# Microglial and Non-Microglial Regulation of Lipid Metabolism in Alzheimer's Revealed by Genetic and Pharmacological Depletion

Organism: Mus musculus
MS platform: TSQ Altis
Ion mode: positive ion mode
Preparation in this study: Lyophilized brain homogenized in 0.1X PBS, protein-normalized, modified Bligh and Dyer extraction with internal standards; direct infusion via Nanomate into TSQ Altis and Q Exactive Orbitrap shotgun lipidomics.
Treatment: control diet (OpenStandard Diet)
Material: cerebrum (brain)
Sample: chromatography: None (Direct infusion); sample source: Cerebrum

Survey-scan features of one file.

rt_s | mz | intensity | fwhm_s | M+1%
378 | 858.3 | 2.1e5 | 6 | -
378 | 865.9 | 2.0e5 | 5 | -
378 | 990.3 | 2.1e5 | 3 | -
379 | 685.7 | 1.5e5 | 5 | -
379 | 610.0 | 1.5e5 | 15 | -
380 | 630.6 | 2.3e5 | 25 | -
380 | 604.6 | 2.2e5 | 21 | -
380 | 663.1 | 2.2e5 | 10 | -
380 | 650.4 | 1.7e5 | 34 | -
380 | 611.7 | 1.3e5 | 14 | -
380 | 641.9 | 1.2e5 | 11 | -
381 | 715.2 | 2.2e5 | 5 | -
381 | 655.1 | 2.2e5 | 5 | -
381 | 619.2 | 1.9e5 | 8 | -
382 | 920.1 | 2.0e5 | 16 | -
382 | 617.5 | 1.8e5 | 13 | -
382 | 666.1 | 1.4e5 | 17 | -
382 | 662.3 | 1.3e5 | 6 | -
382 | 968.6 | 2.0e5 | 6 | -
382 | 672.1 | 1.9e5 | 14 | -
382 | 613.0 | 1.9e5 | 36 | -
383 | 926.9 | 2.3e5 | 18 | -
383 | 635.1 | 1.5e5 | 8 | -
384 | 951.2 | 2.2e5 | 37 | -
384 | 668.4 | 2.2e5 | 18 | -
384 | 932.1 | 2.1e5 | 10 | -
385 | 977.7 | 2.1e5 | 10 | -
385 | 648.0 | 2.1e5 | 10 | -
385 | 703.0 | 2.0e5 | 20 | -
385 | 629.2 | 1.9e5 | 7 | -
385 | 885.2 | 1.4e5 | 14 | -
385 | 628.0 | 1.1e5 | 7 | -
386 | 939.1 | 2.2e5 | 14 | -
386 | 887.7 | 2.0e5 | 6 | -
386 | 926.0 | 1.9e5 | 7 | -
386 | 721.0 | 2.2e5 | 4 | -
386 | 976.4 | 2.2e5 | 19 | -
386 | 997.9 | 2.1e5 | 10 | -
386 | 964.0 | 2.1e5 | 15 | -
386 | 916.2 | 2.0e5 | 6 | 89
387 | 642.4 | 2.0e5 | 6 | -
387 | 626.3 | 1.8e5 | 24 | -
387 | 640.9 | 1.2e5 | 6 | -
388 | 690.1 | 2.4e5 | 21 | -
388 | 658.7 | 1.9e5 | 29 | -
388 | 600.8 | 1.5e5 | 6 | -
389 | 882.2 | 2.4e5 | 13 | -
389 | 989.1 | 2.2e5 | 16 | -
389 | 948.2 | 2.0e5 | 11 | -
389 | 997.0 | 2.0e5 | 8 | -
389 | 659.2 | 1.7e5 | 22 | -
390 | 655.5 | 2.2e5 | 221 | -
390 | 985.8 | 2.2e5 | 168 | -
390 | 609.5 | 1.3e5 | 5 | -
390 | 662.6 | 1.7e5 | 12 | -
391 | 949.5 | 2.1e5 | 9 | -
391 | 875.9 | 2.1e5 | 10 | -
391 | 975.2 | 2.0e5 | 22 | -
391 | 650.8 | 1.9e5 | 32 | -
391 | 667.1 | 1.8e5 | 5 | -
391 | 616.2 | 1.8e5 | 24 | -
391 | 612.4 | 1.5e5 | 10 | -
391 | 642.6 | 1.3e5 | 6 | -
392 | 945.1 | 2.3e5 | 20 | -
392 | 952.9 | 2.3e5 | 6 | -
392 | 986.5 | 2.2e5 | 16 | -
392 | 924.3 | 2.1e5 | 6 | -
392 | 922.0 | 2.0e5 | 15 | -
392 | 614.7 | 2.0e5 | 40 | -
392 | 649.5 | 1.9e5 | 11 | -
392 | 634.6 | 1.8e5 | 17 | -
393 | 923.4 | 2.2e5 | 7 | -
393 | 639.7 | 2.0e5 | 10 | -
393 | 617.9 | 1.8e5 | 44 | -
393 | 609.8 | 1.5e5 | 5 | -
393 | 607.9 | 1.4e5 | 10 | -
394 | 965.2 | 2.2e5 | 6 | -
394 | 619.2 | 2.1e5 | 12 | -
394 | 628.9 | 1.4e5 | 8 | -
394 | 904.1 | 2.3e5 | 11 | -
394 | 657.0 | 1.7e5 | 17 | -
395 | 720.2 | 2.3e5 | 29 | -
395 | 615.2 | 1.6e5 | 8 | -
396 | 981.9 | 2.2e5 | 162 | -
396 | 618.4 | 1.8e5 | 33 | -
397 | 613.6 | 2.0e5 | 11 | -
397 | 703.8 | 2.0e5 | 13 | -
397 | 666.4 | 1.9e5 | 19 | -
397 | 636.1 | 1.4e5 | 15 | -
398 | 643.4 | 2.3e5 | 15 | -
398 | 982.7 | 2.3e5 | 25 | -
398 | 609.1 | 1.9e5 | 24 | -
398 | 686.2 | 1.5e5 | 6 | -
398 | 672.0 | 1.9e5 | 14 | -
398 | 875.7 | 1.8e5 | 6 | -
398 | 642.4 | 1.5e5 | 10 | -
399 | 928.4 | 2.3e5 | 19 | -
399 | 957.0 | 2.3e5 | 26 | -
399 | 908.7 | 2.2e5 | 7 | -
399 | 705.8 | 2.0e5 | 10 | -
399 | 885.2 | 2.0e5 | 8 | -
399 | 620.1 | 1.8e5 | 30 | -
399 | 650.0 | 1.7e5 | 11 | -
399 | 610.4 | 1.6e5 | 20 | -
400 | 938.3 | 2.3e5 | 14 | -
400 | 989.5 | 2.3e5 | 25 | 94
400 | 893.9 | 2.3e5 | 5 | -
400 | 716.2 | 2.1e5 | 5 | -
400 | 648.5 | 2.0e5 | 178 | -
400 | 647.7 | 2.0e5 | 7 | -
400 | 635.6 | 1.9e5 | 9 | -
401 | 671.4 | 2.1e5 | 38 | -
401 | 902.8 | 2.1e5 | 6 | -
401 | 871.3 | 2.1e5 | 6 | -
401 | 637.7 | 1.9e5 | 13 | -
401 | 618.7 | 1.9e5 | 22 | -
402 | 651.9 | 2.3e5 | 12 | -
402 | 976.8 | 2.2e5 | 14 | -
402 | 929.2 | 2.2e5 | 19 | -
402 | 908.3 | 1.9e5 | 6 | -
402 | 609.5 | 1.9e5 | 11 | -
402 | 606.5 | 1.5e5 | 14 | -
402 | 909.1 | 2.4e5 | 9 | -
402 | 928.8 | 2.3e5 | 30 | -
402 | 949.4 | 2.1e5 | 18 | -
402 | 663.8 | 1.8e5 | 22 | -
402 | 627.7 | 1.8e5 | 9 | -
402 | 655.3 | 1.6e5 | 9 | -
402 | 644.0 | 1.3e5 | 13 | -
403 | 993.8 | 2.2e5 | 18 | -
404 | 986.7 | 2.3e5 | 20 | -
404 | 956.0 | 2.3e5 | 10 | -
404 | 601.8 | 2.2e5 | 8 | -
404 | 984.9 | 2.2e5 | 168 | -
404 | 878.2 | 2.2e5 | 16 | -
404 | 964.0 | 1.9e5 | 10 | -
404 | 627.0 | 1.2e5 | 4 | -
405 | 625.3 | 2.0e5 | 157 | -
405 | 609.9 | 1.5e5 | 17 | -
406 | 866.2 | 2.3e5 | 5 | -
406 | 667.1 | 2.3e5 | 10 | -
406 | 956.5 | 2.2e5 | 172 | -
406 | 633.0 | 2.2e5 | 14 | -
406 | 602.4 | 1.9e5 | 179 | -
406 | 617.3 | 1.7e5 | 14 | -
406 | 952.8 | 2.3e5 | 26 | -
406 | 997.1 | 2.1e5 | 15 | -
406 | 927.0 | 2.0e5 | 142 | -
406 | 619.6 | 1.9e5 | 9 | -
406 | 606.8 | 1.3e5 | 3 | -
407 | 923.1 | 2.1e5 | 19 | -
407 | 877.3 | 2.1e5 | 15 | -
407 | 665.8 | 2.1e5 | 5 | -
408 | 991.9 | 2.0e5 | 16 | -
409 | 657.5 | 2.1e5 | 175 | -
409 | 628.4 | 1.9e5 | 65 | -
409 | 665.5 | 1.9e5 | 36 | -
410 | 979.8 | 2.3e5 | 342 | -
410 | 989.9 | 2.1e5 | 140 | -
410 | 668.4 | 2.1e5 | 183 | -
410 | 636.1 | 1.6e5 | 14 | -
410 | 934.3 | 1.5e5 | 6 | -
410 | 650.3 | 1.3e5 | 11 | -
410 | 977.6 | 2.3e5 | 330 | -
410 | 635.1 | 2.0e5 | 22 | -
410 | 875.2 | 1.5e5 | 5 | -
411 | 979.2 | 2.2e5 | 148 | -
411 | 997.9 | 2.2e5 | 154 | -
412 | 943.0 | 2.1e5 | 136 | -
412 | 607.0 | 1.7e5 | 7 | -
413 | 948.4 | 2.2e5 | 156 | -
413 | 965.2 | 2.2e5 | 12 | -
413 | 873.2 | 2.1e5 | 149 | -
413 | 643.6 | 1.3e5 | 10 | -
414 | 904.7 | 2.3e5 | 142 | -
414 | 981.4 | 2.3e5 | 16 | -
414 | 966.0 | 2.2e5 | 162 | -
414 | 644.6 | 1.9e5 | 133 | -
414 | 626.5 | 1.5e5 | 135 | -
414 | 661.3 | 2.1e5 | 34 | -
414 | 659.1 | 2.0e5 | 4 | -
414 | 641.8 | 1.8e5 | 11 | -
414 | 618.3 | 1.6e5 | 10 | -
414 | 628.7 | 1.6e5 | 6 | -
415 | 923.5 | 2.3e5 | 157 | -
415 | 990.8 | 2.1e5 | 156 | -
415 | 880.1 | 2.0e5 | 131 | -
415 | 919.9 | 2.0e5 | 130 | -
415 | 826.1 | 1.8e5 | 5 | -
415 | 648.1 | 1.7e5 | 13 | -
416 | 667.7 | 2.3e5 | 139 | -
416 | 882.0 | 2.3e5 | 138 | -
416 | 918.2 | 1.6e5 | 6 | -
416 | 657.1 | 1.6e5 | 11 | -
416 | 627.7 | 1.4e5 | 8 | -
417 | 678.6 | 2.2e5 | 136 | -
417 | 619.6 | 2.1e5 | 6 | -
417 | 666.6 | 1.8e5 | 141 | -
417 | 663.3 | 1.8e5 | 157 | -
417 | 615.8 | 1.7e5 | 139 | -
417 | 612.8 | 1.6e5 | 12 | -
418 | 942.6 | 2.3e5 | 5 | -
418 | 611.3 | 2.3e5 | 146 | -
418 | 956.1 | 2.3e5 | 153 | -
418 | 992.6 | 2.1e5 | 156 | -
418 | 607.5 | 1.9e5 | 7 | -
418 | 658.0 | 1.7e5 | 9 | -
418 | 620.5 | 1.6e5 | 154 | -
418 | 964.6 | 2.2e5 | 172 | 76
418 | 986.9 | 1.6e5 | 127 | -
418 | 606.5 | 1.5e5 | 128 | -
419 | 980.9 | 2.2e5 | 141 | -
419 | 639.5 | 2.1e5 | 127 | -
419 | 647.9 | 2.1e5 | 132 | -
419 | 615.1 | 1.9e5 | 142 | -
419 | 983.3 | 1.9e5 | 126 | -
419 | 677.0 | 1.9e5 | 148 | -
419 | 996.0 | 1.7e5 | 6 | -
420 | 662.7 | 1.9e5 | 169 | -
420 | 641.4 | 1.7e5 | 136 | -
541 | 609.5 | 2.1e5 | 139 | -
541 | 612.3 | 1.6e5 | 135 | -
543 | 909.9 | 2.2e5 | 131 | -
543 | 926.0 | 2.2e5 | 150 | -
543 | 941.0 | 2.2e5 | 152 | -
543 | 957.1 | 2.1e5 | 138 | -
543 | 376.2 | 2.1e5 | 60 | -
543 | 646.5 | 1.9e5 | 157 | -
543 | 943.4 | 1.9e5 | 137 | -
543 | 662.3 | 1.7e5 | 163 | -
543 | 543.0 | 1.6e5 | 12 | -
544 | 637.0 | 2.1e5 | 143 | -
544 | 998.9 | 2.0e5 | 131 | -
544 | 892.4 | 2.0e5 | 9 | -
544 | 565.4 | 1.9e5 | 9 | -
544 | 613.4 | 1.8e5 | 146 | -
544 | 385.1 | 1.5e5 | 7 | -
544 | 454.2 | 1.5e5 | 13 | -
545 | 992.3 | 2.3e5 | 163 | -
545 | 395.1 | 2.1e5 | 60 | -
545 | 908.9 | 2.0e5 | 128 | -
545 | 510.2 | 1.8e5 | 30 | -
545 | 616.5 | 1.8e5 | 172 | -
545 | 617.4 | 1.7e5 | 142 | -
545 | 392.2 | 1.6e5 | 25 | -
545 | 539.2 | 1.5e5 | 16 | -
547 | 960.6 | 2.2e5 | 133 | -
547 | 957.9 | 2.2e5 | 158 | 94
547 | 921.1 | 2.1e5 | 141 | -
547 | 935.7 | 1.9e5 | 12 | -
547 | 504.2 | 1.4e5 | 14 | -
548 | 905.6 | 2.3e5 | 10 | -
548 | 908.1 | 2.1e5 | 140 | -
548 | 598.3 | 2.1e5 | 16 | -
548 | 422.2 | 2.1e5 | 60 | -
548 | 627.4 | 2.1e5 | 337 | -
548 | 990.0 | 2.0e5 | 12 | -
548 | 587.5 | 1.9e5 | 8 | -
548 | 576.4 | 1.9e5 | 17 | -
548 | 619.5 | 1.8e5 | 14 | -
548 | 544.3 | 1.7e5 | 12 | -
548 | 578.5 | 1.5e5 | 5 | -
549 | 538.3 | 2.1e5 | 188 | -
549 | 443.2 | 2.0e5 | 60 | -
549 | 866.0 | 2.0e5 | 12 | -
549 | 962.1 | 2.0e5 | 12 | -
549 | 660.5 | 1.9e5 | 153 | -
549 | 953.0 | 1.8e5 | 7 | -
549 | 571.0 | 1.4e5 | 13 | -
549 | 582.2 | 1.2e5 | 10 | -
550 | 963.1 | 2.3e5 | 9 | -
550 | 935.0 | 2.2e5 | 16 | -
550 | 566.4 | 2.1e5 | 25 | -
550 | 533.2 | 2.1e5 | 40 | -
550 | 978.8 | 2.0e5 | 10 | -
550 | 493.2 | 1.8e5 | 27 | -
550 | 438.2 | 1.6e5 | 38 | -
552 | 389.1 | 2.2e5 | 60 | -
552 | 905.0 | 2.1e5 | 8 | -
552 | 672.0 | 2.0e5 | 135 | -
552 | 400.2 | 1.7e5 | 16 | -
552 | 570.4 | 1.6e5 | 14 | -
552 | 552.3 | 1.6e5 | 25 | -
552 | 650.5 | 1.6e5 | 13 | -
552 | 404.2 | 1.6e5 | 13 | -
552 | 352.2 | 1.3e5 | 33 | -
553 | 720.3 | 2.3e5 | 146 | -
553 | 625.1 | 2.3e5 | 8 | -
554 | 985.3 | 2.2e5 | 146 | -
554 | 671.4 | 2.2e5 | 172 | -
554 | 939.2 | 2.0e5 | 168 | -
554 | 567.4 | 2.0e5 | 22 | -
554 | 560.3 | 1.9e5 | 17 | -
554 | 649.5 | 1.8e5 | 14 | -
554 | 415.1 | 1.7e5 | 55 | -
554 | 356.3 | 1.3e5 | 16 | -
556 | 615.3 | 2.2e5 | 34 | -
556 | 642.4 | 1.9e5 | 23 | -
556 | 646.2 | 1.7e5 | 8 | -
556 | 585.0 | 1.6e5 | 23 | -
556 | 561.3 | 1.3e5 | 9 | -
557 | 994.4 | 2.3e5 | 169 | -
557 | 607.3 | 2.1e5 | 33 | -
557 | 597.4 | 1.9e5 | 16 | -
557 | 571.4 | 1.7e5 | 34 | -
558 | 911.2 | 2.2e5 | 27 | -
558 | 938.3 | 1.9e5 | 10 | -
558 | 678.3 | 1.8e5 | 13 | -
558 | 628.5 | 1.6e5 | 21 | -
558 | 513.1 | 1.4e5 | 10 | -
560 | 928.7 | 2.3e5 | 39 | -
560 | 685.5 | 2.1e5 | 152 | -
560 | 427.2 | 1.9e5 | 60 | -
560 | 546.1 | 1.8e5 | 13 | -
560 | 612.4 | 1.7e5 | 9 | -
560 | 457.2 | 1.7e5 | 59 | -
561 | 982.8 | 2.3e5 | 30 | -
561 | 981.5 | 2.2e5 | 17 | -
561 | 417.2 | 2.1e5 | 60 | -
561 | 905.8 | 2.0e5 | 29 | -
561 | 997.1 | 2.0e5 | 17 | -
561 | 883.1 | 2.0e5 | 16 | -
561 | 569.3 | 1.4e5 | 176 | -
562 | 965.1 | 2.3e5 | 8 | -
562 | 634.0 | 2.3e5 | 27 | -
562 | 488.3 | 2.2e5 | 52 | -
562 | 954.1 | 2.2e5 | 36 | -
562 | 543.1 | 2.2e5 | 180 | -
562 | 939.7 | 2.1e5 | 14 | -
562 | 995.2 | 2.1e5 | 8 | -
562 | 987.6 | 2.1e5 | 146 | -
562 | 541.2 | 2.1e5 | 26 | -
562 | 565.4 | 1.9e5 | 8 | -
562 | 542.1 | 1.7e5 | 13 | -
562 | 471.2 | 1.6e5 | 17 | -
562 | 466.2 | 1.6e5 | 38 | -
562 | 523.0 | 1.4e5 | 9 | -
564 | 419.2 | 2.2e5 | 60 | -
564 | 974.5 | 2.0e5 | 16 | -
564 | 497.2 | 1.9e5 | 26 | -
564 | 401.2 | 1.7e5 | 57 | -
564 | 578.4 | 1.4e5 | 12 | -
564 | 406.2 | 1.3e5 | 31 | -
565 | 958.7 | 2.2e5 | 14 | -
565 | 869.0 | 2.2e5 | 158 | -
565 | 932.7 | 2.2e5 | 157 | -
565 | 879.1 | 2.2e5 | 12 | -
565 | 387.1 | 2.1e5 | 53 | -
565 | 611.3 | 2.0e5 | 18 | -
565 | 559.4 | 1.9e5 | 191 | -
565 | 660.4 | 1.7e5 | 10 | -
565 | 385.1 | 1.7e5 | 36 | -
565 | 661.2 | 1.6e5 | 27 | -
565 | 511.2 | 1.6e5 | 27 | -
566 | 867.9 | 2.1e5 | 17 | -
566 | 613.3 | 2.0e5 | 16 | -
566 | 515.3 | 2.0e5 | 48 | -
566 | 371.1 | 2.0e5 | 60 | -
566 | 449.2 | 1.9e5 | 59 | -
566 | 460.3 | 1.5e5 | 9 | -
567 | 890.5 | 2.0e5 | 23 | -
567 | 907.3 | 1.9e5 | 23 | -
567 | 400.2 | 1.9e5 | 38 | -
567 | 591.1 | 1.7e5 | 13 | -
567 | 394.2 | 1.6e5 | 36 | -
567 | 557.3 | 1.6e5 | 166 | -
569 | 952.8 | 2.2e5 | 36 | -
569 | 646.5 | 1.8e5 | 7 | -
569 | 455.1 | 1.5e5 | 27 | -
570 | 978.2 | 2.3e5 | 10 | -
570 | 965.5 | 2.2e5 | 25 | -
570 | 989.2 | 2.1e5 | 13 | -
570 | 558.5 | 2.1e5 | 36 | -
570 | 625.3 | 2.1e5 | 183 | -
570 | 399.2 | 2.0e5 | 60 | -
570 | 998.9 | 2.0e5 | 27 | -
570 | 961.6 | 2.0e5 | 23 | -
570 | 567.0 | 1.7e5 | 21 | -
570 | 899.0 | 1.6e5 | 8 | -
570 | 564.4 | 1.5e5 | 20 | -
571 | 489.3 | 2.3e5 | 60 | -
571 | 921.2 | 2.3e5 | 21 | -
571 | 993.6 | 2.3e5 | 183 | -
571 | 962.8 | 2.3e5 | 171 | -
571 | 689.9 | 2.2e5 | 175 | -
571 | 950.0 | 2.1e5 | 16 | -
571 | 617.1 | 2.1e5 | 9 | -
571 | 873.0 | 1.5e5 | 7 | -
573 | 924.1 | 2.4e5 | 182 | -
573 | 954.9 | 2.4e5 | 158 | -
573 | 713.8 | 2.2e5 | 13 | -
573 | 887.6 | 2.0e5 | 18 | -
573 | 949.4 | 2.0e5 | 29 | -
573 | 360.2 | 1.7e5 | 60 | -
573 | 617.8 | 1.7e5 | 7 | -
573 | 499.2 | 1.6e5 | 13 | -
574 | 687.2 | 2.3e5 | 16 | -
574 | 615.9 | 2.0e5 | 17 | -
574 | 657.6 | 1.8e5 | 9 | -
574 | 656.6 | 1.7e5 | 9 | -
